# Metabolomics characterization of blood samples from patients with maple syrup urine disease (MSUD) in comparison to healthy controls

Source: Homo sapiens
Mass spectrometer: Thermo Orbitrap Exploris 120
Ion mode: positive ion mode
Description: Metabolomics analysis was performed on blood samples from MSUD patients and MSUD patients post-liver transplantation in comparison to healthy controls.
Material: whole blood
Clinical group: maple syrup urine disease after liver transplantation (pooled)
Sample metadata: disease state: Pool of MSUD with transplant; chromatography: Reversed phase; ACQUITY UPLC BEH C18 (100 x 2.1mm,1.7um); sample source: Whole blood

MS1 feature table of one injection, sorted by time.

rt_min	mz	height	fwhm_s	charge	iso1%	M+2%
3.69	904.7752	1.8e5	4	-	-	-
3.69	840.2908	1.2e5	3	-	-	-
3.69	117.0244	1.2e5	2	-	-	-
3.69	840.2195	1.0e5	3	-	-	-
3.70	905.1597	1.3e5	3	-	-	-
3.70	133.0330	1.1e5	4	-	-	-
3.70	173.0301	2.6e5	16	-	-	-
3.70	138.4801	1.8e5	9	-	-	-
3.70	464.2829	1.1e5	3	-	-	-
3.71	307.0832	2.6e5	13	-	-	-
3.71	349.0543	1.7e5	15	-	-	-
3.71	904.8515	1.7e5	4	-	-	-
3.71	953.1907	1.0e5	4	-	-	-
3.72	175.0124	2.9e5	10	-	-	-
3.72	933.0015	1.1e5	1	-	-	-
3.72	158.0029	6.9e5	18	-	-	-
3.72	659.5164	1.7e5	3	-	-	-
3.72	840.5772	1.1e5	4	-	-	-
3.73	99.0137	2.8e5	2	-	-	-
3.73	90.0084	1.3e5	2	-	-	-
3.73	715.2285	1.0e5	1	-	-	-
3.74	132.0037	1.5e5	15	-	-	-
3.74	199.0294	1.5e5	12	-	-	-
3.74	769.0598	1.3e5	2	-	-	-
3.74	99.0139	2.5e5	4	-	-	-
3.74	714.3100	1.7e5	1	-	-	-
3.75	349.0176	1.5e5	29	-	-	-
3.75	780.2482	1.1e5	2	-	-	-
3.76	83.0605	2.1e5	20	-	-	-
3.76	778.0628	1.3e5	4	-	-	-
3.77	857.5709	7.9e5	13	-	-	-
3.77	952.7447	5.3e5	10	-	-	-
3.77	172.9563	2.2e5	7	-	-	-
3.77	933.1185	1.4e5	2	-	-	-
3.77	381.9861	1.1e5	6	-	-	-
3.77	342.0150	2.4e5	6	-	-	-
3.78	176.0134	1.8e5	18	-	-	-
3.78	952.5220	6.2e5	13	-	-	-
3.78	780.1568	1.6e5	6	-	-	-
3.78	184.0032	1.5e5	2	-	-	-
3.78	779.6104	1.4e6	11	-	-	-
3.78	857.4707	9.6e5	16	-	-	-
3.78	779.4282	9.3e5	13	-	-	-
3.78	952.1880	1.8e5	4	-	-	-
3.78	302.0195	1.6e5	23	-	-	-
3.79	367.9913	3.3e5	26	-	-	-
3.79	201.9757	1.5e5	3	-	-	-
3.79	705.1391	1.1e5	2	-	-	-
3.79	90.0085	1.0e5	6	-	-	-
3.79	922.1351	1.2e5	5	-	-	-
3.79	881.2242	1.0e5	2	-	-	-
3.80	857.2703	8.4e5	12	-	-	-
3.80	344.0140	2.5e5	21	-	-	-
3.80	715.1444	2.2e5	2	-	-	-
3.80	932.9415	1.6e5	4	-	-	-
3.80	715.2276	1.5e5	4	-	-	-
3.80	922.0258	1.1e5	8	-	-	-
3.80	952.9674	2.9e5	11	-	-	-
3.81	714.4761	7.0e5	10	3	151	-
3.81	99.0139	2.3e5	3	-	-	-
3.81	714.6433	1.2e6	13	-	-	-
3.81	779.8837	5.9e5	11	-	-	-
3.81	157.9885	4.2e5	15	-	-	-
3.82	779.5193	1.1e6	13	-	-	-
3.82	714.3930	3.3e5	5	-	-	-
3.82	112.0207	2.3e5	11	-	-	-
3.82	933.0005	1.4e5	2	-	-	-
3.82	952.6335	7.0e5	9	-	-	-
3.82	857.6712	6.2e5	12	-	-	-
3.82	322.4892	1.5e5	9	-	-	-
3.82	796.7027	1.5e5	3	-	-	-
3.82	769.1516	1.2e5	5	-	-	-
3.83	714.7267	1.0e6	13	-	-	-
3.83	779.3371	5.9e5	12	-	-	-
3.83	953.1902	1.4e5	4	-	-	-
3.83	779.1544	1.3e5	3	-	-	-
3.83	857.7714	4.5e5	9	-	-	-
3.83	659.9024	4.4e5	10	-	-	-
3.83	715.0610	3.4e5	6	-	-	-
3.83	659.5939	3.3e5	3	-	-	-
3.84	91.0060	2.9e5	14	-	-	-
3.84	185.9834	2.6e5	16	-	-	-
3.84	116.9621	1.9e5	14	-	-	-
3.84	769.0602	1.3e5	3	-	-	-
3.84	769.2419	1.2e5	9	-	-	-
3.84	714.8937	7.1e5	16	-	-	-
3.84	933.0588	1.6e5	3	-	-	-
3.85	659.6710	4.1e5	7	-	-	-
3.85	857.9714	1.7e5	2	-	-	-
3.85	145.0353	1.6e5	50	-	-	-
3.85	612.7666	1.2e5	4	-	-	-
3.85	100.0114	1.5e6	17	-	-	-
3.85	321.9874	6.3e5	15	-	-	-
3.85	659.7481	6.1e5	10	-	-	-
3.85	705.3068	1.1e5	2	-	-	-
3.86	659.8253	5.6e5	9	-	-	-
3.86	607.9237	1.1e5	21	-	-	-
3.87	301.4741	8.3e5	20	-	-	-
3.87	714.9772	5.0e5	10	-	-	-
3.87	952.2992	3.5e5	7	-	-	-
